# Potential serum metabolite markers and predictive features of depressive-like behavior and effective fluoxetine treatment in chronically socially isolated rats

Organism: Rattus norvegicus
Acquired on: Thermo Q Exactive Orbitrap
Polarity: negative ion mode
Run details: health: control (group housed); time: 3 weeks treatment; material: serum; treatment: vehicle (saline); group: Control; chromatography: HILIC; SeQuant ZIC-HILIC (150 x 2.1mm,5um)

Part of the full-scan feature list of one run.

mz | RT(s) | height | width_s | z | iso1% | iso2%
92.0351 | 1133 | 1.3e6 | 13 | - | - | -
91.0043 | 1146 | 2.1e6 | 37 | - | - | -
89.0250 | 1156 | 2.4e7 | 20 | - | - | -
91.0043 | 1156 | 2.3e6 | 34 | - | - | -
92.0351 | 1156 | 1.4e6 | 24 | - | - | -
92.0351 | 1166 | 1.4e6 | 13 | - | - | -
87.0094 | 1173 | 1.1e6 | 23 | - | - | -
92.0351 | 1176 | 1.2e6 | 23 | - | - | -
87.0094 | 1180 | 1.0e6 | 13 | - | - | -
92.0352 | 1186 | 1.4e6 | 30 | - | - | -
89.0251 | 1197 | 2.4e7 | 34 | 1 | 3 | -
87.0094 | 1197 | 1.1e6 | 13 | - | - | -
91.0043 | 1200 | 2.4e6 | 37 | - | - | -
174.9569 | 1207 | 4.2e6 | 23 | 1 | 3 | 1
92.0351 | 1210 | 1.2e6 | 20 | - | - | -
89.0250 | 1217 | 2.3e7 | 37 | 1 | 3 | -
87.0094 | 1223 | 1.1e6 | 10 | - | - | -
91.0043 | 1233 | 2.6e6 | 60 | - | - | -
89.0251 | 1253 | 2.3e7 | 40 | 1 | 3 | -
92.0351 | 1253 | 1.4e6 | 34 | - | - | -
87.0094 | 1253 | 1.1e6 | 67 | - | - | -
92.0350 | 1287 | 1.3e6 | 24 | - | - | -
90.0284 | 1287 | 7.6e5 | 24 | - | - | -
89.0251 | 1301 | 2.2e7 | 14 | - | - | -
91.0043 | 1307 | 2.6e6 | 44 | - | - | -
91.0042 | 1328 | 2.2e6 | 20 | 1 | 3 | -
87.0093 | 1331 | 1.0e6 | 34 | - | - | -
92.0351 | 1334 | 1.4e6 | 54 | - | - | -
89.0251 | 1338 | 2.2e7 | 30 | - | - | -
91.0043 | 1338 | 2.2e6 | 10 | - | - | -
91.0043 | 1341 | 2.3e6 | 23 | - | - | -
91.0043 | 1354 | 2.2e6 | 13 | - | - | -
87.0094 | 1361 | 1.1e6 | 23 | - | - | -
92.0351 | 1364 | 1.4e6 | 24 | - | - | -
87.0094 | 1368 | 9.9e5 | 17 | - | - | -
87.0094 | 1378 | 9.7e5 | 10 | - | - | -
87.0094 | 1388 | 1.0e6 | 20 | - | - | -
89.0251 | 1398 | 2.1e7 | 34 | - | - | -
92.0352 | 1401 | 1.4e6 | 57 | - | - | -
91.0043 | 1405 | 2.6e6 | 33 | - | - | -
87.0093 | 1415 | 1.0e6 | 13 | - | - | -
87.0094 | 1422 | 1.1e6 | 40 | - | - | -
89.0250 | 1432 | 2.1e7 | 17 | - | - | -
89.0250 | 1442 | 2.2e7 | 34 | 1 | 3 | -
91.0043 | 1442 | 2.0e6 | 20 | - | - | -
92.0351 | 1442 | 1.4e6 | 20 | - | - | -
91.0043 | 1459 | 2.0e6 | 37 | - | - | -
190.9293 | 1459 | 1.2e6 | 732 | 1 | 2 | -
89.0250 | 1492 | 1.9e7 | 20 | - | - | -
92.0352 | 1502 | 1.2e6 | 50 | - | - | -
160.8431 | 1506 | 7.6e5 | 20 | - | - | -
91.0045 | 1519 | 1.8e6 | 30 | - | - | -
87.0094 | 1519 | 8.7e5 | 20 | - | - | -
89.0251 | 1526 | 1.8e7 | 61 | - | - | -
91.0043 | 1536 | 2.2e6 | 30 | - | - | -
87.0094 | 1536 | 9.2e5 | 71 | - | - | -
89.0251 | 1567 | 1.7e7 | 41 | 1 | 3 | -
92.0351 | 1570 | 1.0e6 | 24 | - | - | -
87.0094 | 1590 | 7.8e5 | 78 | - | - | -
89.0251 | 1597 | 1.5e7 | 20 | - | - | -
160.8431 | 1597 | 1.8e6 | 81 | - | - | -
91.0044 | 1604 | 1.5e6 | 17 | - | - | -
162.8402 | 1610 | 1.7e6 | 95 | - | - | -
89.0251 | 1620 | 1.5e7 | 41 | 1 | 3 | -
160.8431 | 1627 | 2.2e6 | 91 | 1 | 2 | 95
92.0351 | 1627 | 9.2e5 | 20 | - | - | -
164.8370 | 1627 | 6.7e5 | 156 | - | - | -
92.0353 | 1651 | 7.9e5 | 20 | - | - | -
89.0250 | 1658 | 1.3e7 | 20 | - | - | -
91.0043 | 1661 | 1.1e6 | 47 | - | - | -
187.8619 | 1668 | 1.4e6 | 122 | 1 | 2 | 62
160.8431 | 1705 | 1.4e6 | 24 | - | - | -
91.0044 | 1715 | 8.4e5 | 31 | - | - | -
89.0251 | 1722 | 8.5e6 | 28 | - | - | -
91.0043 | 1729 | 6.8e5 | 24 | - | - | -
197.8087 | 1736 | 8.6e5 | 96 | - | - | -
195.8116 | 1736 | 6.7e5 | 86 | 1 | 2 | 1
61.9883 | 1740 | 6.4e5 | 31 | - | - | -
89.0251 | 1746 | 7.3e6 | 42 | - | - | -
112.9871 | 1778 | 7.0e5 | 53 | - | - | -
89.0251 | 1785 | 6.0e6 | 25 | 1 | 3 | -
89.0250 | 1874 | 5.0e6 | 32 | - | - | -
61.9883 | 1881 | 9.9e5 | 14 | - | - | -
89.0250 | 1888 | 4.8e6 | 46 | - | - | -
89.0251 | 1895 | 5.1e6 | 18 | - | - | -
61.9882 | 1898 | 1.2e6 | 39 | - | - | -
89.0251 | 1920 | 4.3e6 | 42 | - | - | -
61.9882 | 1955 | 1.3e6 | 21 | - | - | -
